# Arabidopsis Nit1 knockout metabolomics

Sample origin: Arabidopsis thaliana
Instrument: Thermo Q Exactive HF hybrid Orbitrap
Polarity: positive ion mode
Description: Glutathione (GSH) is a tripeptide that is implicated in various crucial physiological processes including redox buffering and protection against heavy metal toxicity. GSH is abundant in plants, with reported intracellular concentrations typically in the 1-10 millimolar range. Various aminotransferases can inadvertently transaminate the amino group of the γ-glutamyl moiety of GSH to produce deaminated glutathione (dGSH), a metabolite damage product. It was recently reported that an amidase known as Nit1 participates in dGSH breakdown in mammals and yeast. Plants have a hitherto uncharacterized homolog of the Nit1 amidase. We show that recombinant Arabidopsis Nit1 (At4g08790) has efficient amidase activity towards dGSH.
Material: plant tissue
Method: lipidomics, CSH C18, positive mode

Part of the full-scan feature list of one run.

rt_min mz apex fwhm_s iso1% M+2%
5.66 834.600 3.2e6 3 52 -
5.66 324.217 1.9e6 16 23 -
5.66 413.267 1.2e6 13 - -
5.66 800.657 1.2e6 3 49 12
5.66 414.373 7.9e5 3 30 -
5.66 619.531 7.4e5 3 56 -
5.66 281.165 6.8e5 26 7 -
5.66 209.081 6.6e5 5 - -
5.66 819.540 6.0e5 3 63 23
5.66 611.556 5.8e5 5 - -
5.66 582.510 4.6e5 4 59 -
5.66 276.199 4.4e5 16 - -
5.66 587.466 4.2e5 3 - -
5.66 436.343 4.1e5 14 40 -
5.66 668.620 3.8e5 3 61 -
5.66 889.511 3.8e5 3 - -
5.66 826.640 3.8e5 3 - -
5.66 805.612 3.1e5 3 70 -
5.67 131.163 1.5e6 10 - -
5.67 629.567 3.5e5 4 - -
5.67 129.102 4.0e5 36 - -
5.67 213.231 3.1e5 5 - -
5.67 214.954 3.0e5 4 - -
5.68 206.090 8.6e5 44 - -
5.68 883.540 4.9e5 3 66 -
5.68 669.559 3.4e5 3 47 -
5.69 656.584 4.3e5 5 42 -
5.70 929.617 3.5e5 3 61 -
5.71 216.095 9.5e5 42 - -
5.71 160.023 5.7e5 18 - -
5.73 829.582 3.2e6 5 49 17
5.73 913.510 3.0e6 4 78 39
5.73 824.626 1.8e6 4 53 -
5.73 890.521 1.6e6 4 - -
5.73 979.633 5.3e5 5 - -
5.73 978.633 4.9e5 4 - -
5.73 774.255 4.0e5 3 - -
5.73 905.580 3.7e5 5 54 -
5.73 232.120 1.5e6 8 - -
5.73 214.074 6.3e5 10 - -
